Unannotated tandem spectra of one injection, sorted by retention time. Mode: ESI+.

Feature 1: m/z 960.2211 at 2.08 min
644.011 100
339.185 80
341.200 26
340.189 16
357.196 13
645.017 8
343.210 6
646.017 4
344.214 4
358.197 3
622.024 3

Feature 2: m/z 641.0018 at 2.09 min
602.022 100
603.023 26
622.027 16
582.016 12
528.504 8
492.782 8
518.006 6
508.870 6

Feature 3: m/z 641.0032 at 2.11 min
602.021 100
640.999 21
603.027 18
622.027 13
308.990 8

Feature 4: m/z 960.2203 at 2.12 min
644.011 100
339.183 57
341.198 26
645.018 12
340.181 8
357.197 8
342.205 8
358.200 4
90.945 4
622.042 3
828.612 3

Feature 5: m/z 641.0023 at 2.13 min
602.025 100
622.038 22
603.014 15
540.004 13
641.003 8
323.133 8
90.944 7
536.895 7

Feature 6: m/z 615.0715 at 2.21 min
514.022 100
615.069 83
516.018 48
388.986 45
569.063 44
571.068 39
497.055 20
390.983 20
515.024 19
573.065 14
570.071 14
499.053 14
389.990 13
429.002 13
517.020 12
427.993 11
572.073 8
537.089 7
539.092 7
503.098 7
480.042 7
430.009 7
498.045 7
432.005 6
518.017 6
404.002 6
468.011 5
443.011 4

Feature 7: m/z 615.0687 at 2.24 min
514.018 100
615.068 92
388.984 50
516.016 42
569.066 39
571.066 28
515.021 23
497.056 20
570.070 17
390.982 15
517.016 13
537.087 11
498.052 11
427.997 9
572.068 9
429.992 9
499.057 8
429.005 8
503.103 8
391.987 6
574.074 6
538.096 5
468.024 5
518.022 5
573.070 5
431.009 4
469.036 4
389.981 4

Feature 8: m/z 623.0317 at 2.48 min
623.031 100
540.004 82
477.985 31
558.014 29
393.963 19
475.988 18
455.982 16
415.966 12
413.970 11
331.943 10
541.007 10
351.951 7
289.931 6
457.978 5
478.981 4
373.956 4
269.922 4
353.945 4
395.960 4

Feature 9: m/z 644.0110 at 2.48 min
644.011 100
602.022 59
603.024 10
582.016 7
622.027 7
540.006 7
538.003 5
623.032 5

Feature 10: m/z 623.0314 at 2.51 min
623.032 100
540.004 82
477.985 32
558.015 26
475.990 21
455.983 17
393.963 17
413.970 12
415.966 12
331.944 10
541.007 9
351.949 7
457.979 6
289.931 5
353.947 4
395.960 4
478.983 4

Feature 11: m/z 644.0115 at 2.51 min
644.011 100
602.024 33
603.026 11
622.025 8
623.038 5
455.992 5
539.999 4
440.842 4
637.979 4
422.881 4

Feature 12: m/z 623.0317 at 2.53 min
623.031 100
540.004 90
477.986 36
558.015 28
475.989 20
393.964 19
455.982 18
413.970 13
415.966 12
541.007 11
331.944 10
351.950 9
457.979 5
289.930 4
373.957 4
290.915 4
353.945 4
478.985 4
333.937 4

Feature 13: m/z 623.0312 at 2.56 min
623.032 100
540.004 81
477.986 28
558.015 25
475.989 18
393.963 18
455.983 17
413.971 12
415.965 11
331.943 9
541.007 9
351.950 7
289.930 5
457.980 5
353.947 4
287.935 4

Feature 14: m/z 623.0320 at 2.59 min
623.032 100
540.004 78
477.985 29
558.014 26
393.963 18
475.989 16
455.981 15
415.966 11
413.971 10
541.007 9
331.943 8
351.949 7
289.931 5
457.979 4
478.983 4

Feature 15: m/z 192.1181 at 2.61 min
119.021 100
91.022 54
192.117 11
109.036 10
120.024 10
118.038 3
65.002 2
92.024 2

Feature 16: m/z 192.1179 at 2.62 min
119.021 100
91.022 58
109.034 13
120.025 9
192.118 7
118.036 3
92.025 3
72.007 2

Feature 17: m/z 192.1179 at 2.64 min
119.021 100
91.022 61
109.035 16
192.118 7
120.026 6
118.036 4
92.025 4
72.008 3
65.002 2

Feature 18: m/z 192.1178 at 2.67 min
119.021 100
91.021 76
109.035 18
107.019 17
120.025 13
192.118 12
92.024 10
135.017 5
84.926 5
110.944 4
72.007 4
118.035 4
141.941 3
121.993 3

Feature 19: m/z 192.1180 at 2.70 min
119.022 100
91.022 86
109.036 17
92.027 14
192.117 14
120.023 12
135.019 10
107.021 6
107.898 6
100.046 5
65.006 5

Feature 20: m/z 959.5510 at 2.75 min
386.199 100
150.067 44
326.160 30
439.249 28
387.203 27
308.149 25
295.153 10
209.109 8
440.254 7
733.413 6
181.112 5
151.070 5
327.165 4
388.205 4
309.153 4
644.011 4
142.061 4
620.328 3
846.467 3
167.058 3
941.543 3
959.549 2
800.462 2
339.180 2
296.155 2
734.422 2
282.132 2
298.163 2

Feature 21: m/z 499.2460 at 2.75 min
499.245 100
150.067 53
274.130 39
490.239 19
490.743 12
477.234 9
275.133 9
151.070 8
418.692 7
282.116 7
338.161 7
316.151 6
337.109 5
440.705 5
295.123 5
409.687 5
468.227 5
468.723 4
419.196 4
491.249 4
432.200 4
423.190 4
441.207 4
329.161 4
338.664 4
336.661 4
476.250 3
286.118 3

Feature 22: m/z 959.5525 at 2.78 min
386.199 100
150.066 49
326.160 37
308.148 24
387.206 24
439.249 22
644.012 17
295.152 12
339.185 12
440.253 9
209.109 8
181.113 8
151.071 6
341.198 5
733.416 5
327.161 5
309.151 4
388.207 4
645.012 4
142.060 3
167.057 3
421.240 3
734.418 3
941.536 3
457.265 3
340.184 2
114.062 2
210.112 2

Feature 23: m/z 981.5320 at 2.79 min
981.536 100
359.209 77
357.193 17
644.024 12
360.210 10
937.519 8
361.222 8
939.518 6
277.169 5
622.040 5

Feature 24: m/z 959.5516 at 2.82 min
644.011 100
386.199 85
339.181 65
150.066 55
439.247 41
341.201 30
387.203 28
308.150 22
340.186 19
326.164 18
645.017 13
309.149 11
181.114 9
733.408 8
388.204 8
440.252 8
357.192 7
295.152 7
622.028 7
327.159 6
420.194 5
620.340 5
421.195 5
519.262 5
209.111 5
339.114 5
734.416 5
643.895 4

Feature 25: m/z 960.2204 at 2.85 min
386.199 100
644.008 57
439.249 38
339.183 33
387.202 25
150.066 23
326.161 20
308.146 14
941.544 10
341.197 8
645.011 8
440.248 7
733.419 5
503.282 5
340.191 5
327.165 5
295.154 4
343.214 4
620.329 4
942.561 3
388.206 3
209.108 3
421.234 3
441.250 2
622.029 2
773.326 2
847.484 2
338.996 2

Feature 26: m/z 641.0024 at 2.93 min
602.018 100
603.018 26
622.023 19
582.006 17
318.983 14
503.809 14
465.424 13
640.997 12
310.876 11
330.980 11
341.198 11
541.984 11
317.893 10
514.805 10

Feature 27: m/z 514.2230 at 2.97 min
514.222 100
150.066 57
308.116 30
505.719 13
455.681 13
505.216 11
492.210 9
353.138 9
511.370 8
367.134 7
376.147 7
151.069 6
280.100 6
344.133 6
293.106 6
429.132 6
503.191 6
140.082 5
346.098 5
506.221 5
382.120 5
168.080 5
345.124 5
464.686 4
447.168 4
120.054 4
446.169 4
456.181 4

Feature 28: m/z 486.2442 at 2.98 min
150.066 100
140.081 75
168.080 58
170.074 53
268.115 37
417.209 28
269.133 25
374.697 14
215.099 13
141.083 13
435.220 13
243.094 11
151.069 11
224.086 11
298.143 10
251.124 10
383.704 9
375.198 9
196.087 9
120.054 9
270.147 9
174.105 9
171.077 8
334.166 8
385.200 7
418.207 7
220.114 7
391.185 7

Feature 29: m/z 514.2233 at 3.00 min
514.223 100
150.067 60
308.117 28
505.218 18
376.144 10
505.717 9
140.080 9
492.210 9
353.137 9
367.141 8
456.184 8
309.119 8
168.079 8
455.682 7
503.190 7
511.369 7
447.152 7
293.109 6
302.113 6
492.715 6
433.667 6
280.102 5
331.124 5
358.133 5
151.070 4
446.166 4
403.159 4
382.124 3

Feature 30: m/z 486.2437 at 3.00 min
150.066 100
140.081 75
168.079 54
170.073 49
268.115 35
374.696 20
417.206 20
295.152 18
215.099 16
269.137 16
224.088 15
383.705 13
220.117 12
167.061 12
243.097 11
375.196 10
120.052 9
435.214 9
418.211 9
70.029 8
369.707 8
141.084 8
308.123 7
169.082 7
298.140 7
179.060 7
185.082 7
438.211 6

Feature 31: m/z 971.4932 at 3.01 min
420.184 100
243.097 44
971.492 19
168.079 19
150.067 18
295.153 17
435.217 16
215.101 14
421.196 14
244.102 13
417.214 12
140.080 9
269.138 9
187.101 9
216.109 5
326.140 5
422.194 5
339.181 5
703.351 5
968.495 4
503.201 4
373.185 4
418.209 4
355.186 4
179.061 4
120.049 4
729.379 4
251.124 4

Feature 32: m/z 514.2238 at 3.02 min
514.221 100
150.066 99
308.116 56
376.142 18
168.079 18
503.188 15
505.217 12
140.082 12
151.072 12
293.108 11
353.144 10
331.127 9
447.176 8
322.122 8
309.120 8
271.097 8
455.690 7
367.137 7
456.188 7
483.706 7
294.114 7
492.211 6
473.170 6
284.103 6
505.728 6
491.726 5
344.140 5
346.103 5

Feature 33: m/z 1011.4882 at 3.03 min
1011.487 100
981.531 35
953.468 15
982.533 13
499.242 9
508.231 6
954.476 6
955.483 5
959.516 4
969.450 4
967.460 4
386.211 4
983.530 3
509.225 3
150.068 3
508.728 3
521.260 3
951.433 3
952.451 3
953.367 3
960.500 2
984.536 2
1007.463 2
209.119 2
499.715 2
1008.482 2
557.224 2
835.560 2

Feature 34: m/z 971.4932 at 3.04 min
420.185 100
243.095 50
150.066 25
215.100 20
386.198 19
491.259 17
959.489 15
409.201 12
503.228 12
499.246 11
491.760 11
941.531 11
968.469 10
187.103 9
308.149 8
306.132 7
309.171 7
326.139 6
622.027 6
818.409 6
800.456 5
268.120 5
435.214 5
421.192 5
492.252 5
499.751 5
717.378 5
298.145 5

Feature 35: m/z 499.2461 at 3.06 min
499.246 100
150.066 63
274.130 45
490.241 15
477.231 14
418.690 9
275.133 9
490.742 9
338.164 8
316.149 8
477.734 8
468.226 7
361.166 7
440.704 6
419.194 6
151.070 6
378.178 6
450.202 5
295.124 5
282.117 5
304.132 5
338.666 5
468.727 5
337.108 4
441.208 4
273.110 4
352.161 4
230.139 4

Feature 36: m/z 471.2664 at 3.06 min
150.066 100
136.086 58
142.060 46
308.149 29
181.113 24
114.062 23
298.165 21
326.161 18
359.721 18
295.151 17
226.137 16
185.071 14
209.109 13
151.070 13
368.726 12
86.063 11
434.269 10
254.134 10
366.204 9
277.177 8
354.727 8
294.204 8
167.059 8
439.249 7
360.222 7
153.116 6
197.109 6
137.089 6

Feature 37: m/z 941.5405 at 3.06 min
386.199 100
326.161 50
209.110 47
439.247 45
308.151 44
150.066 23
387.206 21
800.457 21
181.111 19
295.151 15
941.529 13
274.130 11
309.155 11
167.056 11
699.405 10
440.251 10
801.465 9
503.281 9
420.181 9
277.180 8
499.291 7
182.114 7
327.162 6
210.113 6
153.114 6
705.417 6
243.092 6
322.203 6

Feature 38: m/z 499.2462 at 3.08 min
499.245 100
150.067 65
274.128 59
477.233 16
275.132 15
490.242 13
477.732 12
338.168 11
418.689 11
282.115 10
151.070 9
468.726 7
361.165 7
490.741 6
468.230 6
230.137 6
316.152 6
337.107 6
273.111 6
419.195 6
440.710 5
451.191 5
441.211 5
352.153 4
369.176 4
339.161 4
378.176 4
431.702 4

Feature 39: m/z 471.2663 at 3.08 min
150.066 100
142.062 51
114.062 36
136.087 33
326.162 32
295.152 25
308.149 25
181.115 20
209.113 20
151.070 18
185.073 16
294.202 16
298.161 16
359.719 16
153.114 15
309.151 13
254.139 13
434.272 13
226.138 12
368.724 11
186.127 10
360.226 8
354.727 8
386.202 8
344.172 8
421.233 7
225.106 7
309.178 7

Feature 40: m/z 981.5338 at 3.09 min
981.534 100
420.185 7
243.094 3
937.514 3
421.183 2
357.194 2
499.242 2
938.516 2
150.065 2
216.097 1
963.529 1
960.491 1
939.530 1
359.214 1
244.104 1
644.021 1
964.557 1
326.140 1
717.395 1
215.103 1
312.147 1
80.913 1
298.141 1
502.846 1
669.320 1
325.202 1
961.492 1

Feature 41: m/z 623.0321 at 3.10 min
623.032 100
540.004 84
477.985 32
558.016 26
475.989 18
393.962 18
455.983 16
415.966 12
413.971 11
541.006 10
331.944 9
351.951 8
457.977 6
289.931 5
269.922 4
287.935 4
353.948 4
559.015 4
373.956 4
478.981 4

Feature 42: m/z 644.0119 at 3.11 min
644.011 100
602.020 32
622.024 9
603.014 7
486.872 6
582.015 6
373.192 6
517.983 5

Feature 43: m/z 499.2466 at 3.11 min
499.247 100
150.067 44
274.129 35
490.243 15
477.233 14
338.160 12
477.737 10
275.131 10
418.690 10
441.205 7
304.131 7
151.069 7
273.114 7
450.193 7
282.113 7
296.126 6
329.157 6
468.226 6
337.161 6
188.895 6
316.147 6
361.165 6
419.192 5
427.700 5
431.695 5
295.121 4
307.146 4
376.145 4

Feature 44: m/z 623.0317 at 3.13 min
623.032 100
540.004 82
477.985 30
558.016 26
475.990 19
393.964 18
455.982 16
413.970 12
415.967 10
541.007 10
331.943 9
351.952 6
289.930 5
457.980 5
353.946 3

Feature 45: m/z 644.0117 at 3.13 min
644.011 100
602.024 30
622.026 8
603.019 7
236.904 5
388.845 5
582.028 4
499.236 4
331.139 4
518.010 4
123.014 4

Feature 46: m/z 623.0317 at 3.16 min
623.032 100
540.004 86
477.985 35
558.016 29
393.962 21
475.989 20
455.984 17
413.971 15
415.966 12
331.944 11
541.007 9
351.952 7
457.980 6
289.930 5
353.947 4
269.922 4
333.939 4

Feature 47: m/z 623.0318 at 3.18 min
623.032 100
540.004 84
477.986 32
558.015 28
393.963 20
475.988 19
455.982 18
413.970 12
415.966 11
331.944 10
541.006 10
351.950 7
289.930 5
478.985 5
457.980 4
287.935 4
291.927 4

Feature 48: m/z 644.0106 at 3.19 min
644.011 100
602.026 51
622.028 10
540.005 8
541.991 7
477.983 6
187.102 5
432.803 5
535.831 5
536.023 5

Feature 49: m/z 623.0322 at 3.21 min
623.032 100
540.004 90
477.985 35
558.015 31
475.990 21
393.963 20
455.983 18
413.970 12
415.966 12
331.945 10
541.005 9
351.951 8
457.980 6
289.929 5
269.921 4
290.915 4
395.958 4
373.956 4
353.948 4
329.947 4
478.984 4
559.016 4

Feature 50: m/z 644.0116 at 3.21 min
644.010 100
602.021 28
582.024 7
603.025 7
518.003 6
90.946 6
325.206 6
552.861 5
637.957 5

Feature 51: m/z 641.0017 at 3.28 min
602.024 100
641.005 25
288.910 21
622.037 19
540.008 16
603.014 14
583.020 12
637.980 11
604.022 11

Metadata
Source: Cyanobacteria
Instrument: maXis
Method: C18 reversed phase, ESI, maXis Q-TOF
Study: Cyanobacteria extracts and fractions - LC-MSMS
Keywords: Cyanobacteria
Repository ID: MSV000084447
